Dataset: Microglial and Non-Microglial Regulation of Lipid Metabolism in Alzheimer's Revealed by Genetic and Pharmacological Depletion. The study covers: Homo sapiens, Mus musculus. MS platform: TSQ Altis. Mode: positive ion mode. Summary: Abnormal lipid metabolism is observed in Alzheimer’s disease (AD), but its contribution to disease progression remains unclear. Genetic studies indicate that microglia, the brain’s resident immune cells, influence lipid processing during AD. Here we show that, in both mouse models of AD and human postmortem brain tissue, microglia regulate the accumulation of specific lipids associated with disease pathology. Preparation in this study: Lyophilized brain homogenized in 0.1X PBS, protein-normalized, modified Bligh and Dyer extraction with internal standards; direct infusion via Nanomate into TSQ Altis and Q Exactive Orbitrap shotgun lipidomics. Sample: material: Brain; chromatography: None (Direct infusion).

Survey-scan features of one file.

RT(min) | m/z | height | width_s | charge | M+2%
0.07 | 960.8 | 1.9e5 | 3 | - | -
0.08 | 975.0 | 2.2e5 | 5 | - | -
0.08 | 909.8 | 1.6e5 | 7 | - | -
0.08 | 943.2 | 1.8e5 | 3 | - | -
0.08 | 867.1 | 1.8e5 | 5 | - | -
0.09 | 664.0 | 2.5e5 | 6 | - | -
0.09 | 993.0 | 2.2e5 | 4 | - | -
0.10 | 979.9 | 2.4e5 | 6 | - | -
0.10 | 858.7 | 2.4e5 | 5 | - | -
0.10 | 906.9 | 2.4e5 | 5 | - | -
0.10 | 980.6 | 2.3e5 | 17 | - | -
0.10 | 505.4 | 2.1e5 | 7 | - | -
0.10 | 965.8 | 2.0e5 | 20 | - | -
0.10 | 999.0 | 1.6e5 | 5 | - | -
0.11 | 642.8 | 2.5e5 | 6 | - | -
0.11 | 566.8 | 2.1e5 | 4 | - | -
0.11 | 985.8 | 2.1e5 | 8 | - | -
0.11 | 956.8 | 2.1e5 | 4 | - | -
0.11 | 666.7 | 2.1e5 | 4 | - | -
0.11 | 984.8 | 1.7e5 | 9 | - | -
0.12 | 690.9 | 2.3e5 | 5 | - | -
0.12 | 880.8 | 2.3e5 | 4 | - | -
0.13 | 714.9 | 2.2e5 | 4 | - | -
0.13 | 871.0 | 1.3e5 | 5 | - | -
0.15 | 895.8 | 1.8e5 | 3 | - | -
0.15 | 900.2 | 1.8e5 | 5 | - | -
0.15 | 983.1 | 1.7e5 | 8 | - | -
0.16 | 620.9 | 2.5e5 | 6 | - | -
0.16 | 719.2 | 2.4e5 | 11 | - | -
0.16 | 968.2 | 1.9e5 | 5 | - | -
0.16 | 704.7 | 1.6e5 | 3 | - | -
0.16 | 665.8 | 1.6e5 | 4 | - | -
0.17 | 970.9 | 2.0e5 | 10 | - | -
0.17 | 995.0 | 1.9e5 | 5 | 1 | -
0.17 | 602.9 | 1.7e5 | 3 | - | -
0.18 | 899.3 | 2.0e5 | 3 | - | -
0.18 | 972.8 | 1.7e5 | 4 | - | -
0.18 | 913.9 | 2.5e5 | 5 | - | -
0.18 | 949.3 | 2.1e5 | 4 | - | -
0.19 | 726.8 | 2.5e5 | 3 | - | -
0.19 | 872.4 | 2.4e5 | 7 | - | -
0.19 | 579.5 | 2.0e5 | 3 | - | -
0.19 | 869.0 | 2.0e5 | 9 | - | -
0.20 | 893.2 | 2.0e5 | 4 | - | -
0.21 | 938.0 | 2.3e5 | 8 | - | -
0.21 | 920.1 | 2.3e5 | 2 | - | -
0.21 | 757.8 | 2.2e5 | 6 | - | -
0.21 | 924.1 | 1.9e5 | 4 | - | -
0.21 | 905.1 | 1.8e5 | 5 | 1 | -
0.22 | 624.5 | 2.0e5 | 5 | - | -
0.22 | 996.9 | 1.7e5 | 6 | - | -
0.23 | 884.8 | 2.5e5 | 7 | - | -
0.23 | 612.1 | 2.3e5 | 9 | - | -
0.23 | 698.0 | 2.0e5 | 5 | - | -
0.23 | 999.0 | 1.6e5 | 5 | - | -
0.23 | 861.7 | 2.4e5 | 8 | - | -
0.23 | 597.9 | 2.3e5 | 3 | - | -
0.23 | 932.1 | 2.3e5 | 3 | - | -
0.23 | 876.8 | 1.9e5 | 5 | - | -
0.23 | 622.7 | 1.7e5 | 4 | - | -
0.24 | 644.0 | 2.3e5 | 7 | - | -
0.24 | 822.2 | 2.3e5 | 5 | - | -
0.25 | 858.0 | 1.9e5 | 5 | - | -
0.25 | 901.0 | 1.7e5 | 5 | - | -
0.27 | 928.2 | 2.4e5 | 8 | - | -
0.28 | 919.1 | 1.9e5 | 10 | - | -
0.28 | 626.8 | 2.4e5 | 20 | - | -
0.28 | 985.6 | 2.0e5 | 14 | - | -
0.29 | 656.0 | 2.0e5 | 4 | - | -
0.29 | 921.0 | 1.7e5 | 6 | - | -
0.30 | 626.1 | 2.3e5 | 22 | - | -
0.30 | 906.3 | 2.1e5 | 4 | - | -
0.30 | 640.0 | 1.3e5 | 3 | - | -
0.31 | 988.1 | 2.2e5 | 6 | - | -
0.31 | 673.7 | 1.9e5 | 8 | - | -
0.31 | 971.8 | 1.6e5 | 5 | - | -
0.32 | 865.0 | 2.3e5 | 4 | - | -
0.32 | 582.7 | 1.9e5 | 3 | - | -
0.33 | 918.5 | 2.6e5 | 16 | - | -
0.33 | 936.7 | 2.5e5 | 2 | - | -
0.33 | 933.8 | 2.3e5 | 9 | - | -
0.33 | 913.3 | 2.2e5 | 11 | - | -
0.33 | 962.8 | 2.1e5 | 5 | - | -
0.33 | 907.0 | 2.1e5 | 4 | - | -
0.33 | 608.6 | 2.0e5 | 5 | - | -
0.33 | 623.1 | 2.3e5 | 4 | - | -
0.33 | 698.7 | 2.3e5 | 7 | - | -
0.33 | 949.6 | 2.2e5 | 16 | - | -
0.33 | 973.2 | 2.1e5 | 10 | - | -
0.33 | 988.8 | 1.8e5 | 6 | - | -
0.33 | 654.8 | 1.8e5 | 3 | - | -
0.34 | 592.0 | 2.5e5 | 6 | - | -
0.34 | 887.2 | 2.3e5 | 10 | - | -
0.34 | 867.0 | 1.9e5 | 3 | - | -
0.35 | 962.1 | 1.9e5 | 5 | - | -
0.36 | 635.9 | 2.2e5 | 10 | - | -
0.36 | 919.2 | 1.9e5 | 12 | - | -
0.37 | 975.9 | 2.4e5 | 4 | - | -
0.37 | 872.0 | 2.4e5 | 6 | - | -
0.37 | 629.6 | 2.2e5 | 4 | - | -
0.38 | 729.1 | 2.4e5 | 6 | - | -
0.38 | 922.1 | 2.3e5 | 4 | - | -
0.38 | 971.2 | 2.0e5 | 9 | - | -
0.38 | 876.1 | 1.8e5 | 5 | - | -
0.38 | 977.2 | 1.6e5 | 4 | - | -
0.40 | 982.9 | 2.3e5 | 10 | - | -
0.41 | 923.8 | 2.3e5 | 3 | - | -
0.41 | 903.1 | 1.7e5 | 5 | - | -
0.42 | 935.1 | 2.4e5 | 12 | - | -
0.42 | 708.1 | 2.4e5 | 7 | - | -
0.42 | 609.7 | 2.3e5 | 5 | - | -
0.42 | 978.3 | 2.3e5 | 6 | - | -
0.43 | 623.0 | 2.5e5 | 11 | - | -
0.43 | 968.5 | 2.2e5 | 12 | - | -
0.43 | 971.9 | 1.8e5 | 5 | - | -
0.44 | 611.6 | 2.4e5 | 11 | - | -
0.44 | 650.8 | 2.2e5 | 5 | - | -
0.45 | 660.0 | 2.4e5 | 11 | - | -
0.45 | 985.2 | 1.4e5 | 2 | - | -
0.46 | 666.2 | 2.5e5 | 4 | - | -
0.46 | 937.2 | 2.3e5 | 7 | - | -
0.46 | 924.9 | 2.2e5 | 5 | - | -
0.48 | 983.5 | 2.4e5 | 38 | - | -
0.48 | 966.2 | 2.1e5 | 7 | - | -
0.49 | 975.4 | 2.6e5 | 31 | - | -
0.49 | 638.0 | 2.3e5 | 4 | - | -
0.49 | 895.9 | 2.2e5 | 6 | - | -
0.49 | 673.7 | 2.1e5 | 4 | - | -
0.49 | 819.8 | 2.4e5 | 3 | - | -
0.49 | 536.8 | 1.7e5 | 3 | - | -
0.49 | 984.0 | 1.6e5 | 6 | - | -
0.50 | 897.8 | 2.4e5 | 10 | - | -
0.50 | 875.9 | 2.1e5 | 5 | - | -
0.51 | 925.8 | 2.0e5 | 4 | - | -
0.52 | 593.5 | 2.4e5 | 5 | - | -
0.52 | 995.7 | 2.0e5 | 6 | - | -
0.52 | 972.2 | 2.0e5 | 5 | - | -
0.52 | 664.0 | 1.5e5 | 5 | - | -
0.54 | 704.2 | 2.4e5 | 8 | - | -
0.54 | 628.7 | 2.1e5 | 7 | - | -
0.54 | 632.9 | 2.5e5 | 3 | - | -
0.54 | 709.0 | 2.3e5 | 7 | - | -
0.54 | 994.5 | 2.1e5 | 17 | - | -
0.55 | 974.8 | 2.3e5 | 14 | - | -
0.55 | 987.0 | 1.8e5 | 4 | - | -
0.56 | 919.7 | 2.2e5 | 17 | - | -
0.56 | 920.9 | 2.1e5 | 8 | - | -
0.56 | 966.2 | 1.9e5 | 4 | - | -
0.57 | 936.8 | 2.5e5 | 10 | - | -
0.57 | 998.1 | 2.0e5 | 4 | - | -
0.57 | 651.8 | 1.9e5 | 10 | - | -
0.58 | 521.1 | 2.5e5 | 5 | - | -
0.58 | 514.0 | 2.5e5 | 3 | - | -
0.58 | 515.8 | 2.2e5 | 12 | - | -
0.59 | 933.5 | 2.5e5 | 21 | - | -
0.59 | 962.5 | 2.4e5 | 14 | - | -
0.59 | 993.1 | 2.1e5 | 3 | - | -
0.59 | 980.1 | 1.8e5 | 7 | - | -
0.59 | 986.6 | 2.5e5 | 30 | - | -
0.59 | 908.9 | 2.1e5 | 5 | - | -
0.60 | 540.7 | 1.6e5 | 3 | - | -
0.61 | 922.7 | 2.4e5 | 9 | - | -
0.61 | 968.3 | 2.3e5 | 16 | - | -
0.61 | 665.5 | 2.3e5 | 25 | - | -
0.61 | 993.5 | 1.9e5 | 16 | - | -
0.61 | 965.8 | 1.7e5 | 7 | - | -
0.62 | 522.1 | 2.5e5 | 12 | - | -
0.62 | 949.4 | 2.0e5 | 10 | - | -
0.62 | 546.7 | 1.9e5 | 6 | - | -
0.63 | 622.5 | 2.5e5 | 10 | - | -
0.63 | 611.0 | 2.2e5 | 5 | - | -
0.63 | 867.8 | 2.1e5 | 6 | - | -
0.64 | 992.5 | 2.5e5 | 14 | - | -
0.64 | 919.4 | 2.3e5 | 13 | - | -
0.64 | 969.5 | 2.2e5 | 8 | - | -
0.64 | 673.6 | 2.1e5 | 8 | - | -
0.64 | 718.9 | 1.7e5 | 5 | - | -
0.64 | 637.0 | 2.1e5 | 6 | - | -
0.64 | 906.9 | 1.9e5 | 5 | - | -
0.65 | 618.0 | 2.3e5 | 5 | - | -
0.65 | 882.0 | 2.0e5 | 6 | - | -
0.65 | 940.9 | 1.3e5 | 3 | - | -
0.66 | 926.9 | 2.2e5 | 6 | - | -
0.66 | 520.7 | 2.2e5 | 8 | - | -
0.66 | 541.9 | 2.0e5 | 6 | - | -
0.67 | 939.3 | 2.5e5 | 14 | - | -
0.67 | 959.7 | 2.4e5 | 5 | - | -
0.67 | 983.0 | 2.0e5 | 6 | - | -
0.68 | 612.6 | 2.5e5 | 6 | - | -
0.68 | 703.3 | 2.5e5 | 2 | - | -
0.68 | 900.1 | 2.3e5 | 4 | - | -
0.68 | 804.9 | 2.3e5 | 4 | - | -
0.69 | 918.2 | 2.4e5 | 4 | - | -
0.69 | 979.5 | 2.2e5 | 28 | - | -
0.69 | 505.7 | 2.2e5 | 7 | - | -
0.69 | 752.9 | 1.9e5 | 7 | - | -
0.69 | 933.9 | 2.5e5 | 6 | - | -
0.69 | 986.9 | 1.9e5 | 6 | - | -
0.70 | 950.5 | 2.3e5 | 301 | - | -
0.70 | 994.2 | 2.2e5 | 12 | - | -
0.70 | 893.9 | 2.2e5 | 4 | - | -
0.71 | 630.1 | 2.5e5 | 3 | - | -
0.72 | 920.9 | 2.3e5 | 5 | - | -
0.72 | 885.2 | 2.0e5 | 6 | - | -
0.73 | 995.5 | 2.2e5 | 283 | - | -
0.74 | 989.8 | 2.5e5 | 5 | - | -
0.74 | 712.9 | 1.4e5 | 5 | - | -
0.74 | 504.2 | 2.4e5 | 19 | - | -
0.74 | 969.0 | 2.3e5 | 32 | - | -
0.74 | 991.2 | 2.2e5 | 7 | - | -
0.74 | 923.1 | 1.9e5 | 5 | - | -
0.74 | 905.2 | 1.8e5 | 6 | - | -
0.75 | 967.2 | 2.5e5 | 3 | - | -
0.75 | 965.1 | 2.0e5 | 8 | - | -
0.75 | 972.0 | 1.9e5 | 7 | - | -
0.75 | 971.2 | 1.8e5 | 5 | - | -
0.77 | 665.8 | 2.3e5 | 5 | - | -
0.77 | 648.8 | 2.2e5 | 5 | - | -
0.77 | 919.1 | 2.1e5 | 6 | - | -
0.77 | 929.0 | 1.8e5 | 7 | - | -
0.78 | 991.4 | 2.3e5 | 10 | - | -
0.79 | 678.9 | 2.1e5 | 5 | - | -
0.79 | 656.0 | 1.7e5 | 4 | - | -
0.79 | 924.4 | 2.4e5 | 289 | - | -
0.80 | 959.6 | 2.4e5 | 12 | - | -
0.80 | 708.9 | 2.2e5 | 4 | - | -
0.81 | 656.8 | 2.4e5 | 5 | - | -
0.81 | 977.4 | 2.2e5 | 279 | - | -
0.81 | 965.8 | 2.1e5 | 5 | - | -
0.81 | 616.8 | 1.9e5 | 5 | - | -
0.81 | 825.9 | 1.7e5 | 5 | - | -
0.82 | 970.5 | 2.2e5 | 22 | - | -
0.82 | 863.1 | 2.2e5 | 10 | - | -
0.82 | 963.8 | 2.1e5 | 4 | - | -
0.83 | 892.8 | 2.2e5 | 7 | - | -
0.83 | 974.3 | 1.6e5 | 4 | - | -
0.84 | 667.5 | 2.6e5 | 6 | - | -
0.84 | 628.3 | 2.5e5 | 274 | - | -
0.84 | 624.7 | 2.5e5 | 4 | - | -
0.84 | 983.4 | 2.4e5 | 13 | - | -
0.84 | 714.8 | 2.3e5 | 7 | - | -
0.84 | 884.7 | 2.4e5 | 4 | - | -
0.84 | 897.1 | 2.1e5 | 254 | - | -
0.84 | 976.0 | 2.1e5 | 8 | - | -
0.84 | 727.9 | 2.1e5 | 11 | - | -
0.84 | 716.7 | 1.9e5 | 7 | - | -
0.85 | 611.5 | 2.5e5 | 6 | - | -
0.85 | 972.1 | 2.2e5 | 5 | - | -
0.85 | 521.9 | 1.8e5 | 4 | - | -
0.85 | 889.9 | 1.6e5 | 4 | - | -
0.86 | 918.4 | 2.5e5 | 281 | - | -
0.86 | 853.9 | 2.1e5 | 6 | - | -
0.87 | 715.8 | 2.3e5 | 7 | - | -
0.88 | 610.0 | 2.5e5 | 12 | - | -
0.88 | 972.6 | 2.4e5 | 16 | - | -
0.89 | 898.5 | 2.5e5 | 259 | - | -
0.89 | 937.2 | 2.4e5 | 9 | - | -
0.89 | 654.9 | 2.4e5 | 9 | - | -
0.89 | 984.7 | 2.3e5 | 7 | - | -
0.89 | 991.6 | 2.1e5 | 4 | - | -
0.89 | 665.4 | 2.1e5 | 2 | - | -
0.89 | 588.0 | 2.1e5 | 7 | - | -
0.90 | 950.1 | 2.6e5 | 249 | - | -
0.90 | 519.7 | 2.5e5 | 4 | - | -
0.90 | 968.4 | 2.4e5 | 255 | - | -
0.90 | 957.2 | 2.3e5 | 7 | - | -
0.91 | 615.8 | 2.5e5 | 4 | - | -
0.91 | 925.4 | 2.5e5 | 29 | - | -
0.91 | 907.8 | 2.4e5 | 5 | - | -
0.92 | 714.3 | 2.4e5 | 268 | - | -
0.92 | 504.3 | 2.3e5 | 4 | - | -
0.92 | 551.9 | 2.3e5 | 8 | - | -
0.92 | 978.3 | 2.2e5 | 261 | 1 | -
0.92 | 904.9 | 2.2e5 | 255 | - | -
0.92 | 584.8 | 2.2e5 | 9 | - | -
0.92 | 883.3 | 2.2e5 | 4 | - | -
0.93 | 885.4 | 2.5e5 | 267 | - | -
0.93 | 622.5 | 2.4e5 | 15 | - | -
0.93 | 981.4 | 2.4e5 | 21 | - | -
0.93 | 887.0 | 2.3e5 | 4 | - | -
0.93 | 673.0 | 2.1e5 | 256 | - | -
0.93 | 982.8 | 2.0e5 | 3 | - | -
0.93 | 508.5 | 1.9e5 | 5 | - | -
0.93 | 992.7 | 1.8e5 | 255 | - | -
0.93 | 988.0 | 1.8e5 | 4 | - | -
0.94 | 586.8 | 2.3e5 | 4 | - | -
0.94 | 918.8 | 2.1e5 | 6 | - | -
0.94 | 986.1 | 1.6e5 | 8 | - | -
0.95 | 714.0 | 2.4e5 | 4 | - | -
0.95 | 919.4 | 2.1e5 | 269 | - | -
0.95 | 963.6 | 1.9e5 | 253 | - | -
0.95 | 971.3 | 1.7e5 | 4 | - | -
0.95 | 690.2 | 2.4e5 | 255 | - | -
0.95 | 541.8 | 2.3e5 | 3 | - | -
0.95 | 673.4 | 2.2e5 | 7 | - | -
0.95 | 585.8 | 2.2e5 | 8 | - | -
0.95 | 999.0 | 2.0e5 | 255 | - | -
0.95 | 987.3 | 1.8e5 | 4 | - | -
0.96 | 527.5 | 2.1e5 | 6 | - | -
0.97 | 504.2 | 2.5e5 | 6 | - | -
0.97 | 869.3 | 2.5e5 | 3 | - | -
0.97 | 935.3 | 2.4e5 | 245 | - | -
0.97 | 676.8 | 2.2e5 | 246 | - | -
0.97 | 925.2 | 2.2e5 | 250 | - | -
0.97 | 956.2 | 2.1e5 | 252 | - | -
0.98 | 936.8 | 2.5e5 | 252 | - | -
0.98 | 973.3 | 2.2e5 | 7 | - | -
0.98 | 591.7 | 2.1e5 | 3 | - | -
0.98 | 542.8 | 2.0e5 | 2 | - | -
0.98 | 515.9 | 1.6e5 | 4 | - | -
0.98 | 628.9 | 1.5e5 | 244 | - | -
0.99 | 517.7 | 2.5e5 | 4 | - | -
0.99 | 958.3 | 2.4e5 | 257 | 1 | -
0.99 | 540.4 | 2.4e5 | 12 | - | -
0.99 | 985.3 | 2.0e5 | 257 | - | -
1.00 | 964.5 | 2.1e5 | 263 | - | -
1.00 | 991.1 | 2.1e5 | 251 | - | -
1.00 | 616.1 | 2.5e5 | 250 | - | -
1.00 | 927.9 | 2.4e5 | 250 | - | -
1.00 | 717.3 | 2.3e5 | 252 | - | -
1.00 | 945.1 | 1.4e5 | 250 | - | -
5.02 | 611.6 | 1.6e5 | 245 | - | -
5.02 | 824.0 | 1.4e5 | 244 | - | -
5.03 | 989.4 | 1.8e5 | 247 | - | -
5.03 | 923.9 | 1.4e5 | 249 | - | -
5.04 | 690.9 | 2.3e5 | 245 | - | -
5.04 | 608.0 | 2.2e5 | 244 | - | -
5.04 | 874.2 | 2.2e5 | 5 | - | -
5.04 | 914.2 | 2.0e5 | 245 | - | -
5.06 | 867.6 | 1.6e5 | 8 | - | -
5.07 | 972.6 | 2.1e5 | 6 | - | -
5.07 | 919.6 | 2.0e5 | 6 | - | -
5.07 | 697.8 | 1.9e5 | 8 | - | -
5.07 | 965.8 | 1.7e5 | 246 | - | -
5.08 | 743.9 | 2.2e5 | 250 | - | -
5.08 | 961.4 | 2.2e5 | 264 | - | -
5.08 | 673.2 | 2.1e5 | 11 | - | -
5.08 | 941.6 | 2.1e5 | 264 | - | -
5.08 | 952.0 | 1.8e5 | 8 | - | -
5.10 | 688.8 | 2.5e5 | 265 | - | -
5.10 | 677.3 | 2.4e5 | 10 | - | -
5.10 | 924.7 | 1.8e5 | 6 | - | -
5.11 | 957.0 | 1.7e5 | 16 | - | -
5.12 | 951.2 | 2.2e5 | 6 | - | -
5.14 | 859.9 | 2.2e5 | 11 | - | -
5.14 | 998.2 | 1.3e5 | 6 | - | -
5.15 | 603.9 | 2.5e5 | 12 | - | -
5.15 | 933.0 | 2.5e5 | 3 | - | -
5.15 | 886.6 | 2.2e5 | 282 | - | -
5.15 | 686.1 | 2.1e5 | 7 | - | -
5.15 | 979.1 | 1.5e5 | 7 | - | -
5.16 | 703.1 | 2.4e5 | 13 | - | -
5.16 | 894.9 | 2.1e5 | 251 | - | -
5.16 | 970.4 | 2.0e5 | 14 | - | -
5.16 | 884.3 | 2.0e5 | 11 | - | -
5.16 | 992.4 | 1.8e5 | 30 | - | -
5.16 | 989.1 | 1.8e5 | 7 | - | -
5.18 | 653.7 | 2.4e5 | 5 | - | -
5.18 | 676.7 | 2.4e5 | 6 | - | -
5.18 | 730.0 | 2.4e5 | 13 | - | -
5.18 | 656.9 | 2.2e5 | 7 | - | -
5.18 | 906.2 | 2.0e5 | 15 | - | -
5.19 | 610.7 | 2.5e5 | 7 | - | -
5.19 | 987.0 | 1.6e5 | 259 | - | -
5.19 | 995.2 | 1.6e5 | 6 | - | -
5.20 | 702.0 | 2.1e5 | 5 | - | -
5.22 | 968.9 | 2.4e5 | 5 | - | -
5.22 | 733.7 | 2.2e5 | 10 | - | -
5.22 | 968.1 | 1.9e5 | 3 | 1 | -
5.22 | 917.9 | 1.8e5 | 7 | - | -
5.22 | 991.1 | 1.6e5 | 3 | - | -
5.23 | 622.8 | 2.0e5 | 10 | - | -
5.23 | 998.5 | 1.9e5 | 14 | - | -
5.24 | 726.8 | 2.5e5 | 14 | - | -
5.24 | 862.8 | 2.4e5 | 7 | - | -
5.24 | 985.5 | 2.1e5 | 37 | - | -
5.24 | 978.7 | 2.0e5 | 26 | - | -
5.24 | 624.6 | 1.9e5 | 20 | - | -
5.26 | 880.7 | 2.3e5 | 12 | - | -
5.27 | 675.6 | 2.2e5 | 9 | - | -
5.27 | 715.3 | 2.1e5 | 10 | - | -
5.27 | 984.0 | 1.9e5 | 10 | - | -
5.28 | 656.0 | 2.4e5 | 14 | - | -
5.28 | 674.6 | 2.3e5 | 8 | - | -
5.28 | 976.1 | 1.8e5 | 18 | 1 | -
5.30 | 887.6 | 2.4e5 | 29 | - | -
5.30 | 913.4 | 2.4e5 | 10 | - | -
5.30 | 858.2 | 2.3e5 | 8 | - | -
5.30 | 972.7 | 2.3e5 | 7 | - | -
5.30 | 702.6 | 2.1e5 | 18 | - | -
5.30 | 949.2 | 1.8e5 | 14 | - | -
5.30 | 671.9 | 1.6e5 | 9 | - | -
5.31 | 959.5 | 2.5e5 | 45 | - | -
5.31 | 886.1 | 2.2e5 | 5 | - | -
5.31 | 691.1 | 1.8e5 | 5 | - | -
5.32 | 745.1 | 2.3e5 | 3 | - | -
5.32 | 987.6 | 2.1e5 | 18 | - | -
5.32 | 997.6 | 2.1e5 | 266 | - | -
5.32 | 875.2 | 2.1e5 | 13 | - | -
5.32 | 988.3 | 1.9e5 | 15 | - | -
